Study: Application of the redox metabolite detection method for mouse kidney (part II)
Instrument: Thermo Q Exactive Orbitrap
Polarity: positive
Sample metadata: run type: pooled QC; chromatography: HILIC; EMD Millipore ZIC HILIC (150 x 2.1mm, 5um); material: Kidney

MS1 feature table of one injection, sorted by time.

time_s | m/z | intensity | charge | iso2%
331 | 132.096 | 1.3e5 | - | -
331 | 202.155 | 1.1e5 | - | -
331 | 209.092 | 9.3e4 | - | -
331 | 338.161 | 8.1e4 | - | -
331 | 217.191 | 7.6e4 | - | -
331 | 122.069 | 7.0e4 | - | -
331 | 555.171 | 6.7e4 | - | -
332 | 144.108 | 3.5e5 | - | -
332 | 196.060 | 1.9e5 | - | -
332 | 132.107 | 1.8e5 | - | -
332 | 293.065 | 1.2e5 | - | -
332 | 134.106 | 9.6e4 | - | -
334 | 226.118 | 2.7e5 | - | -
334 | 140.013 | 8.9e4 | - | -
334 | 120.102 | 8.3e4 | - | -
335 | 145.099 | 2.1e5 | - | -
335 | 85.028 | 1.3e5 | - | -
335 | 411.147 | 1.3e5 | - | -
335 | 441.212 | 1.2e5 | - | -
335 | 260.107 | 7.3e4 | - | -
335 | 325.053 | 6.7e4 | - | -
337 | 226.025 | 9.5e5 | 1 | -
337 | 321.042 | 6.9e5 | - | -
337 | 419.133 | 4.7e5 | - | -
337 | 320.045 | 1.9e5 | - | -
337 | 528.246 | 1.9e5 | - | -
337 | 234.077 | 1.9e5 | - | -
337 | 261.121 | 1.6e5 | - | -
337 | 244.129 | 1.5e5 | - | -
337 | 435.107 | 1.4e5 | - | -
337 | 399.019 | 1.4e5 | - | -
337 | 163.060 | 1.3e5 | - | -
337 | 255.118 | 1.2e5 | - | -
337 | 133.099 | 1.2e5 | - | -
337 | 418.136 | 1.1e5 | - | -
337 | 138.116 | 1.1e5 | - | -
337 | 233.042 | 8.9e4 | - | -
338 | 414.177 | 4.8e5 | 1 | -
338 | 144.097 | 3.1e5 | - | -
338 | 180.087 | 2.6e5 | - | -
338 | 558.220 | 2.4e5 | 1 | -
338 | 337.015 | 1.9e5 | - | -
338 | 195.086 | 1.3e5 | - | -
338 | 523.107 | 1.3e5 | - | -
338 | 281.085 | 1.2e5 | - | -
338 | 250.051 | 1.1e5 | - | -
338 | 283.128 | 8.3e4 | - | -
338 | 482.405 | 7.1e4 | - | -
340 | 427.108 | 7.7e5 | - | -
340 | 259.103 | 6.5e5 | - | -
340 | 442.209 | 5.2e5 | 1 | -
340 | 229.118 | 4.3e5 | - | -
340 | 316.086 | 3.9e5 | - | -
340 | 344.117 | 3.2e5 | - | -
340 | 241.999 | 3.2e5 | - | -
340 | 269.124 | 1.4e5 | - | -
340 | 370.233 | 1.4e5 | - | -
340 | 335.138 | 1.2e5 | - | -
340 | 315.090 | 1.2e5 | - | -
340 | 413.181 | 1.1e5 | - | -
340 | 242.149 | 8.2e4 | - | -
340 | 89.060 | 7.1e4 | - | -
340 | 787.666 | 7.0e4 | - | -
341 | 127.039 | 1.6e5 | - | -
341 | 162.099 | 1.4e5 | - | -
341 | 403.026 | 1.3e5 | - | -
341 | 443.082 | 1.3e5 | - | -
341 | 313.139 | 1.3e5 | - | -
341 | 158.081 | 1.2e5 | - | -
341 | 175.053 | 9.6e4 | - | -
341 | 489.398 | 7.8e4 | - | -
341 | 213.160 | 6.9e4 | - | -
343 | 351.095 | 1.5e5 | - | -
343 | 400.207 | 1.3e5 | - | -
343 | 151.112 | 9.3e4 | - | -
343 | 576.410 | 8.0e4 | - | -
344 | 162.082 | 6.1e5 | - | -
344 | 151.144 | 4.1e5 | - | -
344 | 162.092 | 1.6e5 | - | -
344 | 213.116 | 1.5e5 | - | -
344 | 193.143 | 1.4e5 | - | -
344 | 589.121 | 1.3e5 | - | -
344 | 200.032 | 1.3e5 | - | -
344 | 428.111 | 1.1e5 | - | -
344 | 233.914 | 8.3e4 | - | -
344 | 72.081 | 7.1e4 | - | -
346 | 146.053 | 3.9e5 | - | -
346 | 215.102 | 1.2e5 | - | -
346 | 142.086 | 9.6e4 | - | -
346 | 123.040 | 7.8e4 | - | -
347 | 279.159 | 2.4e5 | - | -
347 | 194.084 | 2.4e5 | - | -
347 | 325.143 | 1.7e5 | - | -
347 | 330.008 | 1.5e5 | - | -
349 | 415.266 | 2.0e5 | - | -
350 | 186.112 | 7.5e5 | - | -
350 | 144.065 | 7.2e5 | - | -
350 | 204.199 | 4.5e5 | - | -
350 | 112.050 | 3.8e5 | - | -
350 | 100.112 | 3.8e5 | - | -
350 | 319.140 | 2.6e5 | - | -
350 | 395.044 | 2.2e5 | - | -
350 | 207.130 | 2.0e5 | - | -
350 | 372.066 | 1.7e5 | - | -
352 | 85.028 | 9.8e5 | - | -
352 | 202.119 | 8.6e5 | 1 | -
352 | 204.110 | 7.4e5 | - | -
353 | 137.040 | 6.9e5 | - | -
353 | 342.177 | 4.9e5 | - | -
353 | 367.005 | 4.4e5 | - | -
353 | 218.113 | 2.4e5 | - | -
355 | 205.120 | 9.7e5 | - | -
355 | 233.113 | 7.7e5 | - | -
355 | 206.040 | 6.4e5 | - | -
355 | 309.041 | 6.2e5 | - | -
355 | 232.129 | 5.0e5 | - | -
356 | 163.073 | 9.4e5 | - | -
356 | 219.097 | 8.3e5 | - | -
356 | 303.191 | 4.4e5 | - | -
356 | 373.062 | 4.1e5 | - | -
356 | 119.035 | 3.8e5 | - | -
356 | 362.217 | 3.1e5 | - | -
356 | 106.086 | 3.0e5 | - | -
356 | 102.091 | 2.7e5 | - | -
356 | 310.059 | 2.4e5 | - | -
357 | 162.084 | 1.0e6 | - | -
357 | 270.084 | 7.2e5 | - | -
359 | 141.066 | 9.8e5 | - | -
359 | 205.120 | 7.3e5 | - | -
359 | 204.137 | 6.2e5 | - | -
359 | 205.047 | 4.2e5 | - | -
360 | 140.068 | 5.2e5 | - | -
362 | 267.133 | 7.9e5 | - | -
362 | 561.156 | 5.0e5 | - | -
362 | 127.072 | 4.1e5 | - | -
362 | 372.151 | 4.0e5 | - | -
362 | 173.056 | 3.4e5 | - | -
363 | 400.182 | 5.6e5 | - | -
363 | 292.066 | 2.0e5 | - | -
365 | 308.047 | 8.7e5 | - | -
365 | 246.108 | 4.1e5 | - | -
365 | 418.139 | 4.0e5 | - | -
365 | 313.051 | 4.0e5 | - | -
366 | 202.180 | 7.3e5 | - | -
366 | 176.139 | 4.7e5 | - | -
366 | 401.058 | 3.4e5 | - | -
366 | 191.175 | 3.0e5 | - | -
366 | 285.083 | 2.9e5 | - | -
366 | 91.769 | 1.8e5 | - | -
368 | 474.181 | 5.1e5 | - | -
368 | 479.150 | 3.0e5 | - | -
368 | 92.110 | 1.9e5 | - | -
369 | 187.126 | 5.9e5 | - | -
369 | 389.058 | 2.7e5 | - | -
371 | 152.054 | 1.0e6 | - | -
371 | 118.076 | 9.5e5 | - | -
371 | 118.106 | 5.1e5 | - | -
371 | 365.228 | 3.5e5 | - | -
371 | 448.363 | 2.5e5 | - | -
371 | 158.068 | 2.1e5 | - | -
374 | 102.055 | 5.8e5 | - | -
374 | 760.585 | 3.1e5 | - | -
375 | 104.053 | 4.9e5 | - | -
375 | 161.092 | 4.9e5 | - | -
375 | 678.290 | 2.6e5 | - | -
375 | 353.121 | 2.3e5 | - | -
375 | 735.572 | 2.2e5 | - | -
375 | 159.092 | 1.6e5 | - | -
377 | 172.060 | 8.2e5 | - | -
377 | 234.144 | 7.2e5 | - | -
377 | 218.138 | 5.1e5 | - | -
377 | 227.043 | 3.8e5 | - | -
377 | 333.334 | 1.7e5 | - | -
377 | 195.101 | 1.5e5 | - | -
377 | 72.081 | 1.4e5 | - | -
377 | 231.097 | 1.4e5 | - | -
378 | 387.176 | 6.4e5 | 1 | -
378 | 210.061 | 6.4e5 | - | -
378 | 243.053 | 3.0e5 | - | -
378 | 286.139 | 2.9e5 | - | -
378 | 84.044 | 2.6e5 | - | -
378 | 483.053 | 2.0e5 | - | -
378 | 399.250 | 1.9e5 | - | -
378 | 275.069 | 1.5e5 | - | -
378 | 232.129 | 1.1e5 | - | -
380 | 359.145 | 6.5e5 | - | -
380 | 189.039 | 5.4e5 | - | -
380 | 118.122 | 4.5e5 | - | -
380 | 867.190 | 3.7e5 | - | -
380 | 227.079 | 2.8e5 | - | -
380 | 464.374 | 2.0e5 | - | -
380 | 206.066 | 1.7e5 | - | -
380 | 182.103 | 1.6e5 | - | -
380 | 131.053 | 1.3e5 | - | -
380 | 146.060 | 1.3e5 | - | -
380 | 415.042 | 1.2e5 | - | -
380 | 448.290 | 1.2e5 | - | -
380 | 214.180 | 1.1e5 | - | -
381 | 516.426 | 5.0e5 | - | -
381 | 406.208 | 4.4e5 | - | -
381 | 136.062 | 4.2e5 | - | -
381 | 420.197 | 2.7e5 | - | -
381 | 503.040 | 2.5e5 | - | -
381 | 172.115 | 2.2e5 | - | -
381 | 158.096 | 2.1e5 | - | -
381 | 318.191 | 1.6e5 | - | -
381 | 179.048 | 1.1e5 | - | -
381 | 249.146 | 8.7e4 | - | -
381 | 380.074 | 8.1e4 | - | -
383 | 131.162 | 3.5e5 | - | -
383 | 407.269 | 2.3e5 | - | -
383 | 528.035 | 1.9e5 | - | -
383 | 360.201 | 1.8e5 | - | -
383 | 237.196 | 1.6e5 | - | -
383 | 251.139 | 1.5e5 | - | -
383 | 374.063 | 1.2e5 | - | -
383 | 174.124 | 1.1e5 | - | -
383 | 904.828 | 7.9e4 | - | -
384 | 203.102 | 8.4e5 | 1 | -
384 | 251.069 | 6.3e5 | - | -
384 | 316.175 | 4.5e5 | - | -
384 | 544.457 | 3.9e5 | - | -
384 | 361.016 | 2.5e5 | - | -
384 | 311.164 | 2.1e5 | - | -
384 | 619.164 | 2.1e5 | - | -
384 | 361.040 | 2.1e5 | - | -
384 | 793.594 | 1.8e5 | - | -
384 | 258.108 | 1.5e5 | - | -
384 | 162.112 | 1.5e5 | - | -
384 | 272.125 | 1.3e5 | - | -
384 | 186.149 | 1.1e5 | - | -
384 | 512.159 | 1.1e5 | - | -
384 | 285.200 | 9.4e4 | - | -
384 | 333.202 | 9.0e4 | - | -
384 | 152.071 | 8.7e4 | - | -
384 | 304.300 | 7.6e4 | - | -
384 | 178.035 | 7.3e4 | - | -
384 | 438.379 | 7.1e4 | - | -
385 | 176.128 | 3.8e5 | - | -
385 | 331.002 | 3.2e5 | - | -
385 | 203.139 | 2.4e5 | - | -
385 | 205.082 | 2.3e5 | - | -
385 | 445.179 | 2.0e5 | - | -
385 | 319.136 | 1.4e5 | - | -
385 | 447.347 | 1.4e5 | - | -
385 | 114.055 | 1.4e5 | - | -
385 | 369.428 | 1.2e5 | - | -
385 | 315.166 | 1.1e5 | - | -
385 | 876.799 | 9.4e4 | - | -
385 | 810.599 | 8.8e4 | - | -
385 | 532.384 | 8.7e4 | - | -
385 | 399.347 | 8.2e4 | - | -
385 | 492.405 | 7.8e4 | - | -
385 | 222.043 | 7.8e4 | - | -
385 | 415.098 | 7.6e4 | - | -
385 | 236.113 | 6.7e4 | - | -
385 | 166.097 | 6.6e4 | - | -
387 | 146.081 | 1.9e5 | - | -
387 | 212.104 | 1.7e5 | - | -
387 | 151.112 | 8.7e4 | - | -
387 | 121.040 | 8.2e4 | - | -
387 | 325.160 | 8.1e4 | - | -
387 | 261.242 | 8.0e4 | - | -
387 | 149.013 | 8.0e4 | - | -
387 | 224.083 | 6.8e4 | - | -
387 | 705.581 | 6.8e4 | - | -
388 | 147.076 | 1.8e5 | - | -
388 | 117.102 | 8.8e4 | - | -
388 | 178.986 | 7.7e4 | - | -
388 | 238.092 | 7.7e4 | - | -
388 | 129.139 | 7.6e4 | - | -
388 | 282.048 | 6.8e4 | - | -
390 | 119.016 | 7.0e5 | - | -
390 | 423.197 | 5.8e5 | 1 | -
390 | 436.342 | 2.3e5 | - | -
390 | 761.588 | 1.2e5 | - | -
390 | 786.600 | 1.2e5 | - | -
390 | 275.123 | 1.2e5 | - | -
390 | 391.126 | 1.0e5 | - | -
390 | 355.114 | 1.0e5 | - | -
390 | 371.129 | 1.0e5 | - | -
390 | 130.061 | 8.9e4 | - | -
390 | 159.149 | 8.8e4 | - | -
390 | 246.974 | 7.5e4 | - | -
390 | 447.115 | 7.4e4 | - | -
391 | 218.113 | 3.7e5 | - | -
391 | 199.063 | 2.8e5 | - | -
391 | 231.000 | 2.6e5 | - | -
391 | 201.087 | 2.5e5 | - | -
391 | 136.043 | 1.9e5 | - | -
391 | 824.188 | 1.4e5 | 1 | -
391 | 111.055 | 1.1e5 | - | -
391 | 417.029 | 9.0e4 | - | -
391 | 158.045 | 8.9e4 | - | -
391 | 184.181 | 7.2e4 | - | -
391 | 175.108 | 7.1e4 | - | -
391 | 145.985 | 6.7e4 | - | -
393 | 138.049 | 3.7e5 | - | -
393 | 466.203 | 1.4e5 | - | -
393 | 342.213 | 1.3e5 | - | -
393 | 423.027 | 1.2e5 | - | -
393 | 476.198 | 7.9e4 | - | -
393 | 126.066 | 7.7e4 | - | -
393 | 512.174 | 7.6e4 | - | -
393 | 138.098 | 7.5e4 | - | -
394 | 838.164 | 2.1e5 | - | -
394 | 126.055 | 1.4e5 | - | -
394 | 395.048 | 1.2e5 | - | -
394 | 164.092 | 1.1e5 | - | -
394 | 430.108 | 1.0e5 | - | -
394 | 289.212 | 9.7e4 | - | -
394 | 184.108 | 8.8e4 | - | -
394 | 365.193 | 8.7e4 | - | -
394 | 802.204 | 8.3e4 | - | -
394 | 257.113 | 7.9e4 | - | -
394 | 263.171 | 7.8e4 | - | -
394 | 783.572 | 7.8e4 | - | -
394 | 231.170 | 7.4e4 | - | -
394 | 408.273 | 7.2e4 | - | -
394 | 178.086 | 7.2e4 | - | -
396 | 267.155 | 1.1e6 | 1 | -
396 | 186.076 | 1.0e6 | 1 | -
396 | 112.050 | 7.8e5 | - | -
396 | 508.276 | 5.6e5 | 1 | -
396 | 249.101 | 4.7e5 | - | -
396 | 159.076 | 3.9e5 | - | -
396 | 260.053 | 3.8e5 | - | -
396 | 275.160 | 3.2e5 | - | -
396 | 289.175 | 2.2e5 | - | -
396 | 141.066 | 2.2e5 | - | -
396 | 144.065 | 2.2e5 | - | -
396 | 266.074 | 2.0e5 | - | -
396 | 198.087 | 2.0e5 | - | -
396 | 286.996 | 1.9e5 | - | -
396 | 265.014 | 1.8e5 | - | -
396 | 224.992 | 1.6e5 | - | -
396 | 186.112 | 1.5e5 | - | -
396 | 487.179 | 1.4e5 | - | -
396 | 343.161 | 1.4e5 | - | -
396 | 269.113 | 1.4e5 | - | -
396 | 445.009 | 1.2e5 | - | -
396 | 310.071 | 1.0e5 | - | -
396 | 465.169 | 1.0e5 | - | -
396 | 481.152 | 9.7e4 | - | -
396 | 312.992 | 9.7e4 | - | -
396 | 195.061 | 9.3e4 | - | -
396 | 330.008 | 9.2e4 | - | -
396 | 488.184 | 9.1e4 | - | -
396 | 227.029 | 8.4e4 | - | -
396 | 214.191 | 8.1e4 | - | -
396 | 373.066 | 7.9e4 | - | -
396 | 121.966 | 7.1e4 | - | -
396 | 363.072 | 6.7e4 | - | -
397 | 228.134 | 1.0e5 | - | -
399 | 245.186 | 7.2e4 | - | -
400 | 318.166 | 4.8e5 | 1 | -
400 | 284.196 | 4.7e5 | - | -
400 | 174.998 | 3.3e5 | - | -
400 | 166.086 | 3.3e5 | - | -
400 | 245.160 | 2.1e5 | - | -
400 | 406.182 | 1.3e5 | - | -
400 | 173.092 | 1.2e5 | - | -
400 | 340.187 | 8.4e4 | - | -
400 | 373.016 | 6.8e4 | - | -
402 | 322.187 | 2.4e5 | - | -
402 | 419.069 | 1.6e5 | - | -
402 | 451.007 | 1.4e5 | - | -
402 | 457.182 | 6.6e4 | - | -
403 | 256.129 | 2.2e5 | - | -
403 | 340.148 | 9.4e4 | - | -
403 | 230.113 | 7.9e4 | - | -
403 | 299.100 | 7.4e4 | - | -
403 | 313.175 | 7.3e4 | - | -
405 | 241.999 | 5.6e5 | - | -
405 | 224.113 | 5.2e5 | - | -
405 | 228.196 | 3.8e5 | - | -
405 | 245.076 | 2.2e5 | - | -
405 | 407.999 | 2.1e5 | - | -
405 | 308.124 | 1.9e5 | - | -
405 | 220.118 | 1.8e5 | - | -
405 | 246.094 | 1.6e5 | - | -
405 | 367.143 | 1.5e5 | - | -
405 | 319.222 | 1.4e5 | - | -
405 | 146.027 | 1.3e5 | - | -
405 | 274.128 | 1.2e5 | - | -
405 | 213.084 | 1.2e5 | - | -
405 | 352.124 | 1.1e5 | - | -
405 | 297.144 | 1.1e5 | - | -
405 | 414.006 | 9.5e4 | - | -
405 | 294.181 | 9.3e4 | - | -
405 | 425.214 | 8.4e4 | - | -
405 | 317.111 | 8.3e4 | - | -
405 | 264.180 | 7.5e4 | - | -
405 | 205.118 | 7.2e4 | - | -
405 | 114.066 | 7.1e4 | - | -
405 | 340.972 | 7.0e4 | - | -
405 | 618.182 | 6.8e4 | - | -
406 | 229.154 | 4.4e5 | 1 | -
406 | 187.108 | 3.5e5 | - | -
406 | 404.153 | 2.7e5 | - | -
